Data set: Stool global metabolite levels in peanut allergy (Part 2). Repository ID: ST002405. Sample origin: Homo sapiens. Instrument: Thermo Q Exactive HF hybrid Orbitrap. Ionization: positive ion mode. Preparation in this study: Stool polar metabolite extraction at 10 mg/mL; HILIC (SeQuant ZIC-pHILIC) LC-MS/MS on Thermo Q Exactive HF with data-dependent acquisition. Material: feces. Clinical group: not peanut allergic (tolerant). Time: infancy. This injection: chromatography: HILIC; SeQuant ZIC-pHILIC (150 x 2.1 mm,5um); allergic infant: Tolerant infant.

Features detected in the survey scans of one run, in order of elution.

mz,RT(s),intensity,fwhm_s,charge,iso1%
146.118,786,1.0e5,28,-,-
234.144,787,9.1e4,12,1,11
105.071,787,7.0e4,7,-,-
204.135,790,1.6e5,15,-,-
234.146,790,9.6e4,12,1,10
137.984,790,8.8e4,22,-,-
219.153,790,6.9e4,16,-,-
213.099,791,3.8e5,95,-,-
136.097,796,1.6e5,55,-,-
532.154,797,9.2e4,18,1,18
116.108,799,2.1e5,16,-,-
214.091,799,1.7e5,88,-,-
178.018,799,9.1e4,9,-,-
378.102,800,1.0e5,18,1,9
123.041,801,3.2e5,65,-,-
378.099,801,9.1e4,20,1,15
304.163,810,1.0e5,7,-,-
236.185,811,1.8e5,93,-,-
204.051,811,8.8e4,11,-,-
219.133,811,8.3e4,11,-,-
219.135,812,8.0e4,16,-,-
291.070,812,7.5e4,24,-,-
232.141,815,7.6e4,8,-,-
202.228,815,6.7e4,33,1,8
146.097,815,6.7e4,14,-,-
114.067,815,6.5e4,26,-,-
171.150,816,2.2e5,133,-,-
178.144,816,7.2e4,25,-,-
169.098,818,6.8e4,24,-,-
100.113,819,7.1e4,65,-,-
236.183,820,1.9e5,47,-,-
159.185,820,1.9e5,5,-,-
159.112,820,1.4e5,8,-,-
148.133,820,1.4e5,18,-,-
246.250,820,1.2e5,9,-,-
214.091,822,1.4e5,96,-,-
169.106,822,1.3e5,32,-,-
116.071,822,1.3e5,12,-,-
246.111,822,1.2e5,10,-,-
159.077,823,7.5e4,21,-,-
150.092,827,5.0e5,37,1,5
159.186,827,3.5e5,16,1,10
290.170,827,2.1e5,23,-,-
246.252,827,1.5e5,16,-,-
180.160,827,1.1e5,47,-,-
158.129,827,7.3e4,9,-,-
319.163,827,7.2e4,13,-,-
159.113,828,3.7e5,14,-,-
268.165,828,6.4e4,24,-,-
100.113,829,6.7e4,18,-,-
160.147,830,3.3e5,23,1,11
290.172,830,2.1e5,20,1,15
123.100,830,1.7e5,41,-,-
162.929,830,8.9e4,44,-,-
156.077,830,8.7e4,13,-,-
309.130,830,6.6e4,18,-,-
247.179,832,1.5e5,15,-,-
287.145,832,1.2e5,16,-,-
181.132,832,7.4e4,18,-,-
103.124,832,7.3e4,55,-,-
444.137,832,6.9e4,14,-,-
146.097,832,6.7e4,10,-,-
163.133,833,3.9e5,79,-,-
309.126,833,8.7e4,15,-,-
169.098,833,8.2e4,30,-,-
236.184,834,1.8e5,97,-,-
202.228,834,8.9e4,25,-,-
287.147,834,8.9e4,16,-,-
203.956,834,6.5e4,34,-,-
159.187,836,3.0e5,19,-,-
105.043,836,9.5e4,27,-,-
338.340,836,8.2e4,212,1,38
202.922,837,9.3e4,42,-,-
180.045,838,1.5e5,86,-,-
146.118,838,7.8e4,10,-,-
74.061,839,1.5e5,110,-,-
136.097,839,1.3e5,9,-,-
146.165,839,7.3e4,81,-,-
202.154,839,7.3e4,18,-,-
100.113,844,6.6e4,21,-,-
156.077,846,6.5e4,11,-,-
202.922,847,8.7e4,25,-,-
146.118,847,6.9e4,15,-,-
122.007,847,6.3e4,47,-,-
168.946,848,2.8e5,63,-,-
137.984,848,1.5e5,55,-,-
132.139,851,9.8e4,20,-,-
337.170,851,6.8e4,19,-,-
136.097,853,2.6e5,24,-,-
274.116,853,6.4e4,20,-,-
137.984,857,1.5e5,38,1,6
205.119,857,1.2e5,14,-,-
131.118,858,3.3e5,20,-,-
97.992,859,2.4e5,97,-,-
233.125,859,1.8e5,16,1,6
227.158,859,1.1e5,4,1,16
274.113,859,7.8e4,16,-,-
145.103,859,7.8e4,8,-,-
100.113,859,6.4e4,20,-,-
188.092,862,1.0e5,23,-,-
233.124,863,1.1e5,19,-,-
309.167,863,1.1e5,19,1,16
101.060,863,6.7e4,13,-,-
145.103,865,1.9e5,5,-,-
309.164,865,1.2e5,17,1,15
174.124,865,8.5e4,17,-,-
157.134,866,2.3e5,21,-,-
223.143,866,7.0e4,28,-,-
145.165,867,2.1e5,8,-,-
223.145,867,7.7e4,29,-,-
145.102,870,2.9e5,14,1,7
202.229,871,7.0e4,34,-,-
305.144,871,6.9e4,17,-,-
212.083,871,6.8e4,19,-,-
145.166,872,2.7e5,6,-,-
209.129,875,8.9e4,26,-,-
234.122,875,7.8e4,23,-,-
145.165,876,2.7e5,7,-,-
188.092,876,1.3e5,21,-,-
129.111,877,1.6e5,21,-,-
161.129,877,8.3e4,21,-,-
180.160,879,8.9e4,20,-,-
234.120,879,6.6e4,27,-,-
145.166,881,2.4e5,8,-,-
209.129,881,8.9e4,14,-,-
202.922,881,8.4e4,31,-,-
162.930,881,6.3e4,23,-,-
248.078,883,8.7e4,16,1,9
248.075,883,6.8e4,18,1,11
188.092,885,1.0e5,17,-,-
116.071,885,9.8e4,23,-,-
145.102,886,2.4e5,5,-,-
105.043,888,7.7e4,22,-,-
145.166,889,2.9e5,8,-,-
204.913,889,7.1e4,10,-,-
113.108,889,6.7e4,18,-,-
146.981,890,3.6e5,167,-,-
164.921,890,3.1e5,8,-,-
116.071,890,1.0e5,13,-,-
274.113,892,1.2e5,16,1,6
130.123,892,9.7e4,29,-,-
101.108,892,6.8e4,10,-,-
202.229,892,6.5e4,9,-,-
213.099,893,3.2e5,22,1,7
148.061,893,2.3e5,19,-,-
171.150,893,1.9e5,67,-,-
214.092,893,1.4e5,41,-,-
262.887,893,1.3e5,20,-,-
169.098,893,6.5e4,38,-,-
338.343,893,6.5e4,100,-,-
274.116,894,9.2e4,13,1,8
145.102,895,4.0e5,8,-,-
137.983,895,2.5e5,13,-,-
145.165,897,3.7e5,8,-,-
252.978,897,8.5e4,14,-,-
145.104,898,9.8e4,8,-,-
101.108,898,7.1e4,12,-,-
144.719,898,7.0e4,12,-,-
248.020,898,6.3e4,12,-,-
145.102,900,4.7e5,10,-,-
133.028,900,1.4e5,12,-,-
252.976,900,1.1e5,12,-,-
257.934,900,8.3e4,15,-,-
145.196,900,6.5e4,8,-,-
146.131,901,5.0e5,25,-,-
262.889,901,1.3e5,20,-,-
257.931,901,1.2e5,15,-,-
183.966,901,1.2e5,22,-,-
202.229,901,7.1e4,21,-,-
180.160,901,6.8e4,33,-,-
210.061,905,1.0e5,11,-,-
145.166,906,3.3e5,15,1,11
213.099,906,2.0e5,11,1,11
129.111,906,8.6e4,5,-,-
144.719,906,7.7e4,6,-,-
145.550,906,6.4e4,6,-,-
145.103,907,4.2e5,5,1,9
215.017,907,2.1e5,5,-,-
149.023,907,6.3e4,49,-,-
145.197,907,6.3e4,18,-,-
145.152,908,8.1e4,11,-,-
329.003,908,7.5e4,42,-,-
100.113,908,7.3e4,37,-,-
205.155,908,7.3e4,12,-,-
204.913,908,6.5e4,9,-,-
145.165,909,4.3e5,12,-,-
145.104,911,9.0e4,5,-,-
246.180,912,1.5e5,25,1,13
246.182,914,1.7e5,24,1,11
215.017,914,8.0e4,9,-,-
77.080,917,2.3e5,23,-,-
213.099,917,2.2e5,19,-,-
116.071,917,9.9e4,47,-,-
145.102,918,1.7e5,8,-,-
226.156,920,2.0e5,12,-,-
145.104,921,7.6e4,6,-,-
242.986,921,6.7e4,17,-,-
242.984,922,6.4e4,14,-,-
74.061,923,3.3e5,15,-,-
260.198,923,2.7e5,17,1,12
221.004,923,1.7e5,12,1,7
213.099,923,1.7e5,29,-,-
88.076,923,1.4e5,78,-,-
145.102,923,6.8e4,8,-,-
89.072,925,1.3e5,20,-,-
180.045,925,9.8e4,32,-,-
260.196,926,2.4e5,19,1,14
92.055,926,6.9e4,9,-,-
131.091,927,8.8e4,7,-,-
131.146,930,1.4e5,7,-,-
202.921,932,8.5e4,35,-,-
126.103,934,9.7e4,18,-,-
361.072,934,8.5e4,17,1,23
74.061,935,3.5e5,23,-,-
131.090,935,2.8e5,10,-,-
92.055,936,7.6e4,9,-,-
171.150,938,1.9e5,11,-,-
361.068,938,1.5e5,14,-,-
159.150,938,8.9e4,6,-,-
180.160,938,8.3e4,13,-,-
106.087,938,7.1e4,21,-,-
100.113,938,6.9e4,43,-,-
146.165,938,6.9e4,35,-,-
131.145,939,4.5e5,13,-,-
153.100,940,1.0e5,20,-,-
103.124,941,6.9e4,14,-,-
132.115,944,4.7e5,21,1,6
130.762,945,9.6e4,20,3,31
131.476,945,8.7e4,14,-,-
146.137,945,7.1e4,13,-,-
186.945,945,7.0e4,28,1,13
268.892,945,6.3e4,204,-,-
180.160,946,7.2e4,19,-,-
131.133,947,7.9e4,14,-,-
131.091,949,4.7e5,18,-,-
131.146,949,4.5e5,20,1,9
156.114,949,7.0e4,23,-,-
131.064,949,6.7e4,17,-,-
186.945,949,6.5e4,14,-,-
153.100,950,8.4e4,9,-,-
131.091,951,3.7e5,18,-,-
234.078,951,3.7e5,17,-,-
162.930,951,8.9e4,20,-,-
120.973,952,9.2e4,15,-,-
122.007,954,9.3e4,39,-,-
75.101,955,2.1e5,24,-,-
213.099,955,1.2e5,20,-,-
156.114,955,7.4e4,12,-,-
202.922,956,1.4e5,31,-,-
106.972,957,6.4e4,24,-,-
136.097,959,3.1e5,22,-,-
131.146,959,2.0e5,6,-,-
309.164,959,8.0e4,59,-,-
309.167,960,9.6e4,45,-,-
290.111,960,9.0e4,17,-,-
162.930,964,6.9e4,9,-,-
234.078,965,4.0e5,34,-,-
132.102,965,3.6e5,123,-,-
177.088,967,1.0e5,16,-,-
130.087,967,7.2e4,16,-,-
177.087,969,1.1e5,21,-,-
121.065,972,1.0e5,8,-,-
166.108,974,3.4e5,23,1,4
137.984,974,2.5e5,58,-,-
130.087,974,8.8e4,14,-,-
203.097,982,1.5e5,19,-,-
202.229,984,7.0e4,10,-,-
203.202,985,1.5e5,19,-,-
134.118,986,1.4e5,21,-,-
180.160,986,8.0e4,12,-,-
97.992,987,3.4e5,97,-,-
236.184,987,2.0e5,39,1,7
186.945,987,1.3e5,91,-,-
234.917,987,6.7e4,87,-,-
146.166,987,6.5e4,21,-,-
103.062,989,1.4e5,30,-,-
116.071,989,1.3e5,54,-,-
202.229,990,6.9e4,7,-,-
204.148,994,3.5e5,22,-,-
203.099,994,1.8e5,18,1,8
105.043,994,1.1e5,80,-,-
290.108,995,1.7e5,16,1,9
180.160,995,8.9e4,47,-,-
214.090,995,7.8e4,47,-,-
146.981,996,2.9e5,84,-,-
102.103,996,7.9e4,21,-,-
213.099,998,2.0e5,48,-,-
290.111,998,1.3e5,18,1,12
236.184,999,2.4e5,73,-,-
137.984,999,2.4e5,17,-,-
120.973,999,1.0e5,48,-,-
205.154,999,7.8e4,22,-,-
234.077,1000,1.9e5,14,-,-
156.150,1000,8.9e4,18,-,-
203.955,1000,7.5e4,48,-,-
158.129,1000,6.4e4,31,-,-
202.229,1000,6.3e4,13,-,-
202.922,1004,2.2e5,60,-,-
132.077,1007,2.6e5,13,-,-
234.077,1007,1.4e5,23,-,-
156.150,1008,6.5e4,9,-,-
147.113,1012,4.5e5,21,1,3
117.103,1013,4.4e5,21,-,-
265.113,1015,2.1e5,13,-,-
234.078,1015,1.4e5,114,-,-
130.087,1015,8.6e4,46,-,-
298.189,1015,8.0e4,26,1,14
298.186,1017,7.7e4,24,1,15
88.076,1019,2.7e5,61,-,-
202.229,1021,6.4e4,38,-,-
204.085,1022,3.7e5,22,1,4
213.099,1024,1.2e5,34,-,-
145.134,1027,9.2e4,42,-,-
100.113,1027,7.4e4,92,-,-
165.132,1029,1.0e5,19,-,-
137.984,1030,3.1e5,30,-,-
102.092,1030,1.6e5,31,-,-
203.956,1030,8.6e4,43,-,-
113.108,1031,7.1e4,35,-,-
96.958,1031,6.9e4,61,-,-
213.099,1038,1.1e5,15,-,-
180.160,1041,7.6e4,31,-,-
104.108,1041,6.9e4,24,-,-
186.124,1042,3.3e5,18,-,-
163.108,1043,7.9e4,29,-,-
120.973,1045,1.4e5,43,-,-
194.139,1049,8.2e4,17,-,-
254.162,1050,1.3e5,37,1,11
254.160,1052,1.3e5,34,1,12
236.184,1054,1.8e5,28,-,-
155.080,1054,1.7e5,18,-,-
194.139,1054,7.8e4,12,-,-
115.087,1055,5.1e5,21,1,2
213.099,1059,1.2e5,20,-,-
70.066,1059,6.7e4,26,-,-
203.956,1059,6.5e4,18,-,-
191.139,1063,8.4e4,14,-,-
96.958,1064,6.5e4,15,-,-
105.043,1068,6.8e4,91,-,-
203.956,1071,7.2e4,13,-,-
130.087,1072,7.5e4,17,-,-
236.184,1078,2.1e5,33,-,-
132.102,1080,3.6e5,141,-,-
216.135,1080,1.3e5,11,1,8
213.099,1080,1.3e5,22,1,12
180.160,1080,8.4e4,27,-,-
117.103,1084,1.9e5,11,-,-
216.135,1084,1.3e5,9,-,-
180.160,1086,6.6e4,10,-,-
319.160,1087,1.8e5,10,-,-
136.950,1087,6.5e4,53,-,-
113.108,1087,6.4e4,31,-,-
459.225,1090,9.2e4,44,-,-
73.066,1093,1.3e5,26,-,-
247.185,1095,1.6e5,8,-,-
91.095,1096,1.3e5,21,-,-
180.160,1096,6.6e4,42,-,-
144.102,1099,8.9e4,16,-,-
163.133,1100,3.6e5,149,-,-
213.099,1100,1.4e5,24,-,-
203.956,1100,8.5e4,40,-,-
144.102,1104,6.5e4,11,-,-
146.981,1108,3.4e5,108,1,3
236.184,1108,2.1e5,8,-,-
202.922,1109,2.6e5,49,-,-
133.585,1112,4.7e5,25,-,-
162.930,1116,1.4e5,160,-,-
186.945,1116,1.3e5,91,-,-
122.007,1116,1.2e5,58,-,-
121.065,1116,1.1e5,12,-,-
203.956,1116,8.0e4,17,-,-
137.984,1117,3.2e5,103,-,-
236.184,1117,2.1e5,43,1,4
178.108,1119,4.5e5,23,1,3
213.099,1119,1.2e5,8,-,-
120.973,1120,1.3e5,41,-,-
234.919,1120,7.0e4,209,-,-
203.956,1121,7.1e4,29,-,-
76.076,1128,4.5e5,30,1,2
112.087,1128,3.7e5,36,-,-
236.183,1132,2.5e5,55,-,-
87.100,1136,6.4e4,29,-,-
103.124,1138,2.9e5,55,-,-
123.056,1140,8.5e4,29,-,-
133.098,1142,1.6e5,9,-,-
201.135,1142,6.8e4,21,-,-
132.103,1145,3.0e5,21,-,-
255.097,1145,1.4e5,29,1,11
147.145,1148,6.7e4,9,-,-
202.922,1150,7.4e4,22,-,-
358.202,1153,2.0e5,23,1,15
147.145,1153,1.3e5,6,-,-
147.080,1153,1.2e5,7,-,-
231.070,1153,1.1e5,32,-,-
133.098,1153,9.6e4,31,-,-
255.098,1154,1.3e5,25,-,-
149.117,1156,1.2e5,26,1,12
191.103,1157,4.4e5,20,-,-
148.110,1157,1.2e5,20,1,9
129.103,1157,9.8e4,13,-,-
